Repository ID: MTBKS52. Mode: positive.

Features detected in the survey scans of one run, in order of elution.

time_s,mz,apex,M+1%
968,661.627,3.3e1,-
968,601.551,3.0e1,-
968,756.533,2.8e1,-
968,615.405,2.2e1,-
968,644.603,5.1e1,-
968,666.677,3.9e1,-
968,563.517,3.4e1,-
968,597.607,3.2e1,-
968,706.714,3.2e1,-
968,720.721,2.8e1,-
969,554.561,6.6e1,-
969,567.567,4.1e1,-
969,563.527,3.5e1,-
969,709.433,3.1e1,-
969,570.577,2.9e1,-
969,103.958,2.0e1,-
969,524.514,4.4e1,-
969,605.581,4.4e1,-
969,441.303,4.4e1,-
969,600.544,4.2e1,-
969,186.982,2.4e1,-
969,243.886,2.2e1,-
970,630.578,5.1e1,-
970,574.529,4.5e1,-
970,617.427,3.8e1,-
970,496.481,2.2e1,-
970,594.584,7.8e1,-
970,548.513,4.8e1,-
970,672.640,4.5e1,46
970,413.267,4.4e1,-
970,579.554,4.3e1,-
970,676.671,4.3e1,-
970,702.686,3.5e1,-
970,254.245,3.4e1,-
970,601.541,3.1e1,-
970,621.422,3.0e1,-
970,158.962,2.7e1,-
970,782.579,2.1e1,-
970,528.550,2.1e1,-
971,338.334,9.5e1,-
971,250.176,7.5e1,-
971,301.290,5.9e1,-
971,638.649,5.7e1,-
971,562.527,5.4e1,-
971,652.665,4.3e1,-
971,672.629,3.7e1,-
971,704.689,3.4e1,-
971,525.509,3.1e1,-
971,556.569,2.6e1,-
971,612.538,2.5e1,-
971,684.631,2.5e1,-
971,399.292,2.1e1,-
971,623.624,4.8e1,-
971,658.617,4.2e1,-
971,522.501,3.7e1,-
971,656.598,3.3e1,-
971,643.587,3.1e1,-
971,655.601,2.2e1,-
972,590.554,7.3e1,-
972,596.604,7.0e1,-
972,576.547,6.0e1,-
972,588.543,4.5e1,-
972,649.638,4.1e1,-
972,586.526,3.2e1,-
972,670.615,3.1e1,-
972,611.623,2.9e1,-
972,113.014,2.1e1,-
972,592.574,9.0e1,-
972,607.587,5.1e1,-
972,603.547,4.8e1,-
972,553.548,3.3e1,-
972,706.690,3.0e1,-
972,541.544,2.7e1,-
972,714.667,2.7e1,-
973,567.410,6.6e1,-
973,550.526,6.2e1,-
973,585.413,5.4e1,-
973,635.619,4.2e1,-
973,586.511,3.0e1,-
973,561.516,2.6e1,-
973,609.602,4.5e1,-
973,577.539,4.4e1,-
973,686.635,3.9e1,-
973,617.565,3.9e1,-
973,273.163,3.8e1,-
973,663.642,3.8e1,-
973,532.472,2.8e1,-
973,698.640,2.6e1,-
973,535.494,2.2e1,-
974,616.564,5.9e1,-
974,579.567,4.4e1,-
974,702.676,3.9e1,-
974,549.521,3.0e1,-
974,675.655,2.6e1,-
974,689.666,2.5e1,-
974,145.956,2.2e1,-
974,538.530,6.1e1,-
974,610.623,5.9e1,-
974,583.592,3.0e1,-
974,215.123,2.8e1,-
974,158.964,2.5e1,-
974,641.584,2.1e1,-
975,144.982,7.6e1,-
975,566.561,7.4e1,-
975,650.644,5.8e1,-
975,540.544,5.7e1,-
975,634.156,4.9e1,-
975,569.580,3.7e1,-
975,226.951,3.7e1,-
975,546.488,3.0e1,-
975,732.732,3.0e1,-
975,471.328,2.5e1,-
975,515.361,2.3e1,-
975,728.710,2.1e1,-
975,554.564,6.4e1,-
975,610.617,6.2e1,-
975,664.665,5.8e1,-
975,690.671,4.8e1,-
975,565.539,4.2e1,-
975,694.701,3.2e1,-
975,654.570,2.2e1,-
976,616.574,6.8e1,-
976,590.561,6.2e1,-
976,644.602,5.1e1,-
976,652.663,5.0e1,-
976,611.631,3.7e1,-
976,680.694,3.3e1,-
976,598.618,2.7e1,-
976,532.479,2.5e1,-
976,528.541,2.3e1,-
976,636.149,2.3e1,-
976,592.569,7.6e1,-
976,607.596,4.7e1,-
976,649.644,4.0e1,-
976,506.469,2.3e1,-
976,639.655,2.3e1,-
977,594.588,8.7e1,58
977,604.575,8.5e1,51
977,622.614,8.1e1,-
977,692.693,4.4e1,-
977,633.604,3.8e1,-
977,553.543,3.8e1,-
977,537.513,2.8e1,-
977,703.693,2.2e1,-
977,688.655,4.0e1,-
977,704.701,3.4e1,-
977,661.628,2.9e1,-
977,182.189,2.9e1,-
977,542.549,2.9e1,-
977,716.694,2.8e1,-
977,625.647,2.2e1,-
978,648.631,6.8e1,-
978,674.645,4.1e1,-
978,570.591,2.7e1,-
978,629.261,8.2e1,-
978,622.620,6.7e1,-
978,337.321,4.8e1,-
978,591.567,4.7e1,-
978,682.619,2.8e1,-
979,606.283,1.0e2,-
979,666.679,4.3e1,-
979,706.707,3.5e1,-
979,496.482,2.7e1,-
979,657.600,2.6e1,-
979,523.497,2.3e1,-
979,229.141,2.3e1,-
979,544.480,2.1e1,-
979,441.305,4.5e1,-
979,633.594,3.8e1,-
979,686.641,3.6e1,-
979,549.513,3.1e1,-
979,629.580,2.8e1,-
979,641.571,2.8e1,-
979,728.677,2.7e1,44
979,301.146,2.3e1,-
979,631.602,2.2e1,-
980,552.537,7.4e1,-
980,634.620,6.8e1,-
980,676.662,5.2e1,61
980,690.679,4.2e1,-
980,603.547,3.7e1,-
980,534.498,3.5e1,-
980,718.711,3.4e1,-
980,546.492,3.0e1,-
980,575.522,2.9e1,-
980,632.605,7.0e1,-
980,656.607,3.5e1,-
980,663.658,3.2e1,-
980,675.657,3.0e1,-
981,644.605,5.2e1,-
981,623.614,3.6e1,-
981,143.959,3.4e1,-
981,508.479,3.1e1,-
981,704.689,3.0e1,-
981,687.644,2.8e1,-
981,626.547,2.7e1,-
981,608.603,7.8e1,-
981,590.559,6.2e1,-
981,607.596,5.1e1,-
981,522.501,3.2e1,-
